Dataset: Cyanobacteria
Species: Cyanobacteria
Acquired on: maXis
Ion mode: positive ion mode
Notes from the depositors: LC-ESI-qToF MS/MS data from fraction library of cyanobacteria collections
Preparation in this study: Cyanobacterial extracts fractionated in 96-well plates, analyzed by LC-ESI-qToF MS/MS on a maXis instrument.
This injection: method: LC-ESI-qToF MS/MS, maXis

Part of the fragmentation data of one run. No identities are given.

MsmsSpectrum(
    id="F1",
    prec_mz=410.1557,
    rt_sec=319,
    peaks=[(115.0610,7),(128.0290,8),(129.0356,9),(130.0206,10),(145.0670,7),(146.0961,7),(147.0788,8),(148.0846,7),(162.0920,17),(164.1084,9),(170.0752,7),(179.0511,7),(180.0575,19),(182.0513,12),(183.0389,10),(198.0666,12),(272.1662,11),(305.1775,7),(340.2231,11),(372.2534,100),(373.2522,52),(374.2588,18)]
)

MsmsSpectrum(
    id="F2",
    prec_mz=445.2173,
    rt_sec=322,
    peaks=[(126.0221,5),(128.0768,6),(132.9853,5),(172.0843,5),(185.1348,11),(199.1490,6),(221.0335,81),(222.0347,13),(233.0946,5),(250.1765,100),(251.1803,13),(283.2076,5),(341.2132,8),(369.2426,6),(370.8922,5),(383.8423,6),(387.2506,9),(401.2219,13),(404.2280,8),(419.1797,5),(429.2591,16),(430.2692,6)]
)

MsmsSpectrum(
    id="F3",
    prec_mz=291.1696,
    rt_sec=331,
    peaks=[(116.1029,30),(131.0827,36),(140.1043,50),(142.1215,23),(150.0266,31),(158.1132,25),(160.1303,100),(161.1378,28),(213.0865,23),(215.0956,29),(217.0848,25),(220.9438,15),(248.9601,29),(267.9023,36),(271.2350,23),(273.2289,26),(289.1000,33),(289.1354,53),(289.1643,24),(289.2077,34)]
)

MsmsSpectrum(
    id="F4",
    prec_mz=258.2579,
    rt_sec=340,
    peaks=[(129.9009,46),(177.0803,47),(181.0909,56),(185.1492,45),(189.0857,63),(197.0514,69),(205.0677,73),(211.2029,71),(230.1389,56),(238.1319,62),(238.2333,50),(239.1509,56),(240.0706,54),(256.2605,46),(256.2978,100)]
)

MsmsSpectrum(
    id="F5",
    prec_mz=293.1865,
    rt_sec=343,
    peaks=[(78.8754,18),(129.0381,13),(135.1259,14),(149.0211,29),(158.9729,22),(161.1330,13),(163.1119,12),(164.1098,15),(182.9030,17),(193.1265,20),(194.1955,13),(209.0018,15),(215.8145,13),(237.1072,12),(239.0939,14),(251.0940,13),(268.7274,18),(277.0874,14),(277.2133,12),(277.2398,16),(291.1496,25),(291.1920,100)]
)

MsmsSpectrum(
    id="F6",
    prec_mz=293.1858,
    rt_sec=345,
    peaks=[(98.9755,29),(107.0841,27),(139.1105,27),(147.1263,40),(149.0227,29),(158.9678,35),(160.1315,75),(161.1481,40),(164.9623,40),(165.1284,30),(179.1468,26),(190.1265,29),(195.1478,30),(219.1748,29),(231.0513,36),(252.0708,38),(258.9432,35),(273.2149,39),(277.2165,100),(278.2171,49),(291.1457,27),(291.1930,41)]
)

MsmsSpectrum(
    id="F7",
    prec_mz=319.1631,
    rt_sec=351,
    peaks=[(108.0151,9),(147.0366,10),(150.0855,11),(151.0818,11),(158.9655,10),(164.0802,20),(175.1577,11),(179.9626,9),(193.0831,20),(207.0989,14),(208.1054,10),(219.1004,100),(220.1034,14),(231.2059,10),(240.0922,10),(248.1029,15),(277.0777,10),(277.1141,10),(278.8494,11),(299.1584,10),(317.1699,27),(317.2081,29)]
)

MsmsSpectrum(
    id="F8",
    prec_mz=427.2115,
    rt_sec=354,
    peaks=[(189.1267,3),(229.0694,3),(229.1983,5),(307.2067,5),(309.2189,4),(341.1797,4),(360.1755,5),(367.2235,100),(368.2280,35),(369.2361,14),(370.2410,5)]
)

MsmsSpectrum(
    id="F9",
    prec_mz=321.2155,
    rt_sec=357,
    peaks=[(102.0943,13),(109.0267,14),(138.9136,11),(156.0906,11),(164.0818,23),(165.0816,16),(179.0694,12),(179.1839,12),(194.0903,12),(205.0803,12),(219.0978,33),(221.1050,13),(237.0644,12),(243.9900,13),(248.0917,11),(280.0936,19),(282.2626,12),(301.3065,12),(303.2346,26),(312.2297,12),(319.1046,15),(319.1872,100)]
)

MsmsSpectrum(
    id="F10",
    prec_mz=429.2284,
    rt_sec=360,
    peaks=[(133.1008,3),(158.9629,3),(185.1491,3),(211.1508,3),(213.1623,4),(229.1906,5),(269.2287,4),(309.2182,100),(310.2232,24),(311.2298,7),(327.2287,4),(328.2359,4),(343.2140,4),(367.2339,5),(369.2403,81),(370.2411,13),(371.2461,4)]
)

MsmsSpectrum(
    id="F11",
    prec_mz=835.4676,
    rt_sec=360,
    peaks=[(221.1385,6),(226.9529,8),(269.2222,5),(309.2184,41),(310.2213,15),(311.2258,6),(328.2359,6),(369.2372,27),(370.2438,9),(429.2602,100),(429.3414,7),(430.2643,29),(433.2055,5),(444.9982,5),(453.7390,6),(457.2259,6),(560.8602,7),(562.9427,6),(707.2866,5),(766.9831,7),(795.7469,6),(832.2122,5)]
)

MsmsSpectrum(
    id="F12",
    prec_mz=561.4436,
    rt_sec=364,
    peaks=[(95.0865,61),(105.0694,49),(115.1103,45),(153.0473,46),(181.1176,46),(262.7939,45),(293.2423,100),(305.2520,60),(307.2605,70),(308.2651,54),(319.2171,45),(321.2737,76),(321.3534,45),(377.3513,44),(405.3703,79),(419.3904,48),(420.3817,44),(460.7046,47),(463.3722,50),(495.4742,44),(542.1133,47),(559.2374,56)]
)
